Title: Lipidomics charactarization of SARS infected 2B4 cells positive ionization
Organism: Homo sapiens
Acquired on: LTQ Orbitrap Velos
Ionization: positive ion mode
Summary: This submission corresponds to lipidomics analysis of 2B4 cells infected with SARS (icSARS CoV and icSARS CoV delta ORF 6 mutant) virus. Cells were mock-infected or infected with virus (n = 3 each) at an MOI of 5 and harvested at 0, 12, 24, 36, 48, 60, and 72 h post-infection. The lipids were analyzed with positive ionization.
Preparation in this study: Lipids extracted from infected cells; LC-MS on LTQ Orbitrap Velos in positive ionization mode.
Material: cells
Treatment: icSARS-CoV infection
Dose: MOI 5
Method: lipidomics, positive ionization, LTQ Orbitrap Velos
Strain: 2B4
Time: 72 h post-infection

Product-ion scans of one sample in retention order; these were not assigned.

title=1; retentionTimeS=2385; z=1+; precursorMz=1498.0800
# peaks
<808.633, 100.0>;
<766.683, 91.7>;
<690.576, 65.7>;
<791.650, 64.8>;
<792.616, 60.7>;
<732.603, 45.1>;
<706.639, 43.0>;
<707.559, 37.6>;
<740.651, 31.2>;
<716.598, 24.9>
END

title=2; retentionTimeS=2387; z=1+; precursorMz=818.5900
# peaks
<184.018, 100.0>;
<184.982, 18.7>;
<551.352, 11.3>;
<633.608, 8.3>;
<550.355, 5.6>;
<552.343, 4.6>;
<186.003, 4.0>;
<759.554, 2.1>;
<507.369, 2.0>
END

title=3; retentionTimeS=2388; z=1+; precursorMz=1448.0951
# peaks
<758.595, 100.0>;
<690.570, 74.5>;
<772.637, 11.7>;
<704.585, 11.7>;
<941.684, 7.7>;
<716.701, 7.1>;
<732.663, 6.3>;
<1389.146, 6.1>;
<873.617, 3.9>;
<759.593, 2.1>
END

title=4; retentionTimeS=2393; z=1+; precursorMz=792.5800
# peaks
<183.997, 100.0>;
<651.555, 88.4>;
<184.982, 15.7>;
<551.337, 7.5>;
<186.013, 3.8>;
<552.329, 3.8>;
<550.312, 3.4>;
<650.770, 2.6>
END

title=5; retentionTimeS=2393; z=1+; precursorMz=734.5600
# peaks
<184.045, 100.0>;
<185.038, 28.7>;
<186.042, 10.7>
END

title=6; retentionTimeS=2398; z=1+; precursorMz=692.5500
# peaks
<184.017, 100.0>;
<184.989, 26.9>;
<185.998, 11.4>;
<451.293, 3.4>;
<452.294, 3.2>;
<636.446, 2.8>;
<551.531, 2.7>
END

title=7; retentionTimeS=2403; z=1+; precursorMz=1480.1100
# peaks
<790.668, 100.0>;
<690.542, 65.8>;
<747.625, 54.7>;
<733.577, 42.0>;
<759.620, 41.9>;
<760.629, 32.2>;
<722.574, 29.2>;
<721.582, 27.7>;
<746.643, 26.6>;
<734.596, 26.0>
END

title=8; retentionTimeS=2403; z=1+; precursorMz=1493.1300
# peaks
<746.600, 100.0>;
<747.613, 95.9>;
<761.631, 17.9>;
<760.627, 17.6>;
<1434.189, 8.4>;
<930.745, 5.6>;
<929.650, 5.1>;
<733.609, 4.7>;
<772.640, 4.4>;
<734.688, 4.1>
END

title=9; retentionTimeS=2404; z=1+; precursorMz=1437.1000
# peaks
<747.609, 100.0>;
<746.617, 83.1>;
<690.576, 80.8>;
<691.574, 73.8>;
<705.663, 15.7>;
<761.615, 14.1>;
<760.634, 12.2>;
<930.744, 11.2>;
<704.651, 10.7>;
<717.668, 8.4>
END

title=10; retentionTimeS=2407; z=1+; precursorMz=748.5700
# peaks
<184.020, 100.0>;
<185.017, 30.2>;
<390.285, 28.7>;
<186.055, 11.5>;
<359.241, 8.0>;
<730.542, 5.7>;
<388.276, 4.5>;
<364.236, 4.0>;
<385.289, 2.3>
END

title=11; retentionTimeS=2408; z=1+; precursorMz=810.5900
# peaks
<184.002, 100.0>;
<184.995, 10.2>;
<528.261, 3.4>;
<185.986, 2.5>;
<669.587, 2.4>;
<625.534, 2.2>
END

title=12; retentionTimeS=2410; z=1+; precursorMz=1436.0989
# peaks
<746.625, 100.0>;
<690.575, 85.7>;
<760.635, 13.5>;
<704.619, 11.7>;
<929.677, 9.1>;
<1377.125, 7.2>;
<716.624, 5.7>;
<720.613, 5.6>;
<873.717, 4.6>;
<691.203, 2.9>
END

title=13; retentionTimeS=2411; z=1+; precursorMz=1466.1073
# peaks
<746.577, 100.0>;
<720.594, 89.2>;
<734.602, 17.3>;
<760.601, 15.1>;
<1407.156, 7.1>;
<929.675, 6.5>;
<733.678, 6.2>;
<903.652, 5.0>;
<732.620, 4.8>;
<719.890, 4.1>
END

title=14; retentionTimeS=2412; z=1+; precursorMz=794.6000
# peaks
<184.015, 100.0>;
<653.574, 49.5>;
<185.015, 21.6>;
<735.515, 8.0>;
<186.006, 6.2>;
<652.608, 5.7>;
<651.594, 3.4>
END

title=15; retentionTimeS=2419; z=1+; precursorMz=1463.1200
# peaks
<746.596, 100.0>;
<717.581, 94.8>;
<747.613, 94.3>;
<716.608, 85.8>;
<773.609, 43.5>;
<772.696, 38.8>;
<690.600, 33.3>;
<691.608, 28.7>;
<731.620, 14.9>;
<760.608, 14.4>
END

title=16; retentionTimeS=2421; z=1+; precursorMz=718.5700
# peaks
<184.024, 100.0>;
<577.550, 16.2>;
<185.006, 10.8>;
<186.027, 3.3>
END

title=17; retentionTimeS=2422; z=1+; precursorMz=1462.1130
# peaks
<746.595, 100.0>;
<716.574, 93.5>;
<772.614, 41.6>;
<690.551, 29.2>;
<730.601, 14.9>;
<760.606, 13.4>;
<929.654, 9.8>;
<1403.126, 9.1>;
<704.662, 5.9>;
<786.707, 5.8>
END

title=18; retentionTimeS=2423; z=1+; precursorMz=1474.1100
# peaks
<784.619, 100.0>;
<690.583, 68.8>;
<758.616, 35.3>;
<716.567, 29.2>;
<798.641, 13.0>;
<704.587, 10.0>;
<967.697, 7.5>;
<1415.069, 6.5>;
<772.630, 6.2>;
<730.606, 4.7>
END

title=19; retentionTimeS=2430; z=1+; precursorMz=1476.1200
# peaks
<692.596, 100.0>;
<784.602, 91.4>;
<785.610, 37.2>;
<718.606, 35.4>;
<691.698, 26.6>;
<786.713, 24.4>;
<758.593, 22.4>;
<759.638, 20.0>;
<717.595, 17.2>;
<798.677, 15.7>
END

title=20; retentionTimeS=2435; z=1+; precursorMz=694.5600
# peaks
<184.020, 100.0>;
<185.005, 34.4>;
<638.450, 20.5>;
<186.018, 14.6>;
<637.460, 3.3>
END

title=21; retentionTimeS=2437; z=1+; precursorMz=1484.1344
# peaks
<792.630, 100.0>;
<692.579, 64.6>;
<793.645, 17.2>;
<806.632, 16.6>;
<794.596, 11.8>;
<766.579, 10.4>;
<706.596, 9.8>;
<718.614, 9.2>;
<1425.189, 8.6>;
<691.573, 7.7>
END

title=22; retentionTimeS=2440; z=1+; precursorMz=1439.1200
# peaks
<692.576, 100.0>;
<693.577, 88.0>;
<747.613, 70.8>;
<746.585, 67.5>;
<761.665, 13.7>;
<760.595, 12.4>;
<707.585, 12.3>;
<930.695, 11.6>;
<706.577, 10.9>;
<1380.193, 8.1>
END

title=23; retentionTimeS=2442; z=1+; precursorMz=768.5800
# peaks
<184.004, 100.0>;
<627.545, 90.0>;
<709.489, 42.7>;
<184.999, 20.2>;
<626.571, 12.4>;
<585.479, 7.9>;
<625.548, 6.6>;
<185.988, 6.2>;
<527.350, 5.7>;
<528.347, 3.8>
END

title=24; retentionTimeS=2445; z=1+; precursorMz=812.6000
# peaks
<184.030, 100.0>;
<627.588, 21.6>;
<185.011, 20.3>;
<753.536, 10.4>;
<186.001, 5.8>;
<671.558, 3.4>;
<769.586, 2.5>;
<794.480, 2.1>
END

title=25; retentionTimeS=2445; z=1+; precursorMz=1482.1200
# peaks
<792.637, 100.0>;
<766.612, 84.9>;
<716.607, 72.1>;
<690.583, 41.5>;
<692.593, 17.4>;
<790.682, 14.7>;
<780.640, 14.4>;
<1423.092, 11.0>;
<730.724, 9.4>;
<806.685, 9.1>
END

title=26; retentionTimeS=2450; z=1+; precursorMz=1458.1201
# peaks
<692.595, 100.0>;
<766.589, 84.1>;
<780.621, 14.5>;
<706.587, 11.4>;
<949.649, 10.0>;
<767.703, 5.8>;
<1399.112, 5.5>;
<716.563, 4.8>;
<768.616, 4.6>;
<742.599, 4.5>
END

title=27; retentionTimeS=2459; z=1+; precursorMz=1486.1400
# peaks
<793.641, 100.0>;
<693.610, 72.0>;
<794.654, 68.3>;
<720.595, 55.5>;
<692.585, 53.1>;
<766.610, 48.7>;
<792.689, 44.7>;
<719.608, 40.5>;
<767.629, 36.7>;
<718.665, 30.0>
END

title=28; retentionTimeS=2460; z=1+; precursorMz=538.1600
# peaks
<301.058, 100.0>;
<299.061, 86.6>;
<149.044, 74.4>;
<283.047, 60.4>;
<417.033, 55.9>;
<281.050, 50.6>;
<300.061, 44.8>;
<346.973, 33.0>;
<282.050, 23.6>;
<167.055, 23.1>
END

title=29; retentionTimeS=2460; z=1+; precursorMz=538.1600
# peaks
<521.034, 100.0>;
<505.090, 35.6>;
<282.986, 10.9>;
<281.001, 8.6>;
<519.630, 6.0>;
<281.984, 5.1>;
<521.777, 3.1>;
<504.160, 2.4>
END

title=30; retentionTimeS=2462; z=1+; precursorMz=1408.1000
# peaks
<692.604, 100.0>;
<716.599, 63.5>;
<730.588, 14.8>;
<718.605, 12.8>;
<706.713, 10.9>;
<899.693, 8.0>;
<690.573, 7.7>;
<1349.057, 5.8>;
<875.659, 5.7>;
<691.659, 2.3>
END

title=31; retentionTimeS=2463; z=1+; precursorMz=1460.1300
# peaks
<693.588, 100.0>;
<767.606, 77.0>;
<692.597, 57.6>;
<768.598, 46.5>;
<694.586, 42.2>;
<766.591, 31.6>;
<707.711, 14.4>;
<781.609, 14.2>;
<1401.139, 13.9>;
<782.593, 13.6>
END

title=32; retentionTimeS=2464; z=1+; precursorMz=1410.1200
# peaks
<692.603, 100.0>;
<718.609, 93.4>;
<693.608, 22.4>;
<717.609, 15.8>;
<706.582, 15.5>;
<732.629, 14.5>;
<694.696, 12.2>;
<875.740, 9.3>;
<901.723, 8.9>;
<1351.070, 8.9>
END

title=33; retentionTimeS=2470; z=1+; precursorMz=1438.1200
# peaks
<692.584, 100.0>;
<746.607, 72.4>;
<718.615, 21.8>;
<719.617, 19.1>;
<720.604, 18.2>;
<760.612, 13.5>;
<706.619, 13.4>;
<929.775, 8.8>;
<1379.177, 7.7>;
<732.604, 6.5>
END

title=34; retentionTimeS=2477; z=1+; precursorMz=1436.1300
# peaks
<718.604, 100.0>;
<719.563, 17.1>;
<744.551, 17.0>;
<732.618, 14.4>;
<692.548, 13.9>;
<720.608, 10.4>;
<901.591, 8.6>;
<717.604, 8.1>;
<716.632, 7.4>;
<1377.099, 6.3>
END

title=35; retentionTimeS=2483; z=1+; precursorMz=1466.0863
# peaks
<719.625, 100.0>;
<720.692, 87.9>;
<747.718, 58.0>;
<693.590, 53.8>;
<718.686, 51.0>;
<746.587, 50.1>;
<748.698, 49.8>;
<732.630, 28.8>;
<773.709, 27.1>;
<692.670, 25.3>
END

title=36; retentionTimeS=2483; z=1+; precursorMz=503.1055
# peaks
<149.045, 100.0>;
<299.061, 91.3>;
<344.976, 60.2>;
<281.051, 59.2>;
<167.055, 34.7>;
<221.084, 21.1>;
<415.035, 18.3>;
<359.028, 17.8>;
<239.095, 11.6>;
<341.017, 10.9>
END

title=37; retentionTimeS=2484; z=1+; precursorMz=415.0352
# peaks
<119.085, 100.0>;
<344.975, 85.6>;
<415.035, 33.9>;
<326.965, 11.5>;
<91.057, 9.0>;
<399.004, 2.1>
END

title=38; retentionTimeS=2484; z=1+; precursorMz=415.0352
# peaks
<119.050, 100.0>;
<326.954, 53.1>;
<295.085, 25.8>;
<127.002, 8.0>;
<277.156, 6.4>;
<133.012, 6.1>;
<397.319, 4.8>;
<344.921, 4.3>;
<279.077, 4.0>;
<247.077, 3.4>
END

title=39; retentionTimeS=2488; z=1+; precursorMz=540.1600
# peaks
<301.058, 100.0>;
<283.047, 63.0>;
<149.044, 52.8>;
<303.055, 46.9>;
<151.041, 41.2>;
<419.032, 41.2>;
<302.059, 38.2>;
<299.061, 31.6>;
<300.062, 28.6>;
<522.523, 25.9>
END

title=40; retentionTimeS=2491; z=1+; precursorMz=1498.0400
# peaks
<732.657, 100.0>;
<766.676, 99.8>;
<792.707, 49.7>;
<706.579, 44.3>;
<782.686, 24.3>;
<716.665, 23.6>;
<746.607, 20.1>;
<780.578, 17.7>;
<718.733, 16.3>;
<806.649, 15.3>
END

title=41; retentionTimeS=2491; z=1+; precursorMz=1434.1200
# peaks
<718.632, 100.0>;
<716.630, 60.8>;
<692.616, 15.5>;
<730.631, 11.0>;
<742.611, 10.4>;
<732.638, 9.9>;
<899.710, 7.7>;
<717.704, 7.7>;
<901.684, 5.0>;
<1375.117, 4.5>
END

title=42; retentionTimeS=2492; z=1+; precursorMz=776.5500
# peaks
<184.073, 100.0>;
<386.276, 21.7>;
<186.077, 14.9>;
<185.076, 14.4>;
<387.279, 13.1>;
<385.273, 12.7>;
<391.279, 9.0>;
<293.303, 8.0>;
<292.300, 7.8>;
<390.276, 7.4>
END

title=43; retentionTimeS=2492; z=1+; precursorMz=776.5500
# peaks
<391.265, 100.0>;
<390.271, 69.0>;
<392.259, 52.1>;
<386.265, 33.9>;
<758.568, 29.0>;
<387.266, 22.9>;
<385.267, 17.4>;
<635.560, 8.4>;
<591.566, 5.6>;
<184.011, 4.3>
END

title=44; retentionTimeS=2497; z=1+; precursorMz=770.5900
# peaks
<727.485, 100.0>;
<184.017, 88.8>;
<185.000, 21.1>;
<629.534, 18.7>;
<647.537, 10.0>;
<386.230, 6.1>;
<186.009, 5.9>;
<505.267, 3.9>;
<728.158, 3.4>
END

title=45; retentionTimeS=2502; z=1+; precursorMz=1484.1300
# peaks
<718.610, 100.0>;
<766.612, 70.4>;
<768.620, 53.7>;
<692.580, 37.8>;
<792.641, 31.7>;
<716.590, 30.7>;
<742.593, 16.0>;
<780.687, 14.3>;
<732.704, 12.0>;
<1425.138, 11.3>
END

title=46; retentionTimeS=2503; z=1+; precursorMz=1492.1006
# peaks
<719.685, 100.0>;
<746.611, 76.0>;
<720.642, 74.0>;
<718.703, 72.1>;
<773.702, 66.6>;
<760.638, 60.2>;
<772.612, 56.1>;
<774.619, 53.1>;
<732.627, 44.4>;
<758.611, 42.5>
END

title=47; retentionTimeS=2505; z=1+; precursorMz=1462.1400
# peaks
<718.583, 100.0>;
<744.629, 88.8>;
<719.608, 29.2>;
<743.663, 24.9>;
<720.593, 19.9>;
<758.623, 18.7>;
<693.551, 16.9>;
<769.610, 15.3>;
<732.599, 14.0>;
<746.601, 13.7>
END

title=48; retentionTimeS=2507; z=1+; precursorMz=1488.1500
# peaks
<769.612, 100.0>;
<719.609, 82.8>;
<770.681, 66.7>;
<768.604, 64.2>;
<720.594, 58.2>;
<718.603, 58.1>;
<744.601, 20.1>;
<746.615, 18.9>;
<742.580, 18.7>;
<1429.166, 16.5>
END

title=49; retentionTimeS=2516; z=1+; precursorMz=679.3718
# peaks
<323.283, 100.0>;
<662.376, 80.4>;
<623.416, 62.5>;
<321.983, 30.2>;
<305.275, 17.3>;
<661.514, 15.1>;
<184.009, 13.1>;
<567.320, 8.8>;
<622.505, 4.8>;
<555.511, 2.6>
END

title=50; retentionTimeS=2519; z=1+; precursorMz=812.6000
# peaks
<184.021, 100.0>;
<184.979, 21.6>;
<627.555, 10.1>;
<185.995, 4.3>;
<753.554, 2.9>
END

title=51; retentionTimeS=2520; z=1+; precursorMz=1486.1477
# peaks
<768.628, 100.0>;
<718.604, 79.1>;
<782.629, 11.0>;
<732.670, 9.8>;
<1427.123, 7.3>;
<794.736, 5.2>;
<901.843, 5.0>;
<692.620, 4.7>;
<951.796, 4.5>;
<769.708, 4.2>
END

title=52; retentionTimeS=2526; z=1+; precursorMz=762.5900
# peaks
<184.009, 100.0>;
<185.013, 27.8>;
<186.004, 10.9>;
<577.548, 5.2>;
<404.264, 4.9>;
<378.252, 2.9>;
<621.518, 2.8>;
<607.521, 2.7>;
<744.640, 2.6>
END

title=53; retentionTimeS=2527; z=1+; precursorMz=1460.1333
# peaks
<718.634, 100.0>;
<742.658, 62.4>;
<768.673, 46.9>;
<692.642, 34.5>;
<756.654, 14.1>;
<732.637, 10.8>;
<1401.177, 8.1>;
<925.733, 7.9>;
<744.678, 7.2>;
<782.682, 7.2>
END

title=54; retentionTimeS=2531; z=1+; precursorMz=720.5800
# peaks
<184.040, 100.0>;
<184.995, 27.2>;
<186.016, 10.2>
END

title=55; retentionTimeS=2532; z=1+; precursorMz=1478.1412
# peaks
<718.619, 100.0>;
<760.626, 70.8>;
<774.736, 12.7>;
<732.636, 11.7>;
<943.672, 9.3>;
<744.598, 8.7>;
<1419.210, 5.6>;
<719.566, 4.7>;
<734.698, 4.0>;
<720.688, 3.9>
END

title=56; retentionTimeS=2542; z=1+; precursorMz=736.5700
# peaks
<184.035, 100.0>;
<185.020, 33.0>;
<186.051, 11.8>;
<378.283, 9.6>;
<359.262, 3.5>;
<718.639, 2.9>
END

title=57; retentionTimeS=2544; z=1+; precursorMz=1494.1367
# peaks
<760.633, 100.0>;
<734.616, 90.8>;
<774.641, 14.6>;
<748.655, 13.1>;
<917.652, 6.2>;
<1435.153, 5.7>;
<943.709, 5.7>;
<733.824, 4.3>;
<761.664, 3.0>;
<735.585, 2.2>
END

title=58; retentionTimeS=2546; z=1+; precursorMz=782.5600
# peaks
<723.486, 100.0>;
<183.992, 25.1>;
<599.502, 18.1>;
<724.237, 3.5>
END

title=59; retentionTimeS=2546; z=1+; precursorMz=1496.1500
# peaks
<761.637, 100.0>;
<735.626, 90.3>;
<760.655, 58.6>;
<762.637, 58.0>;
<734.632, 53.1>;
<736.627, 49.3>;
<775.646, 14.5>;
<749.651, 12.8>;
<1437.161, 11.9>;
<776.742, 8.0>
END

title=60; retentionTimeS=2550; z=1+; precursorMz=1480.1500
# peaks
<719.640, 100.0>;
<720.621, 70.6>;
<761.636, 67.3>;
<718.622, 58.9>;
<760.653, 49.0>;
<762.611, 45.0>;
<734.711, 32.1>;
<745.660, 31.5>;
<746.609, 31.1>;
<735.636, 15.8>
END
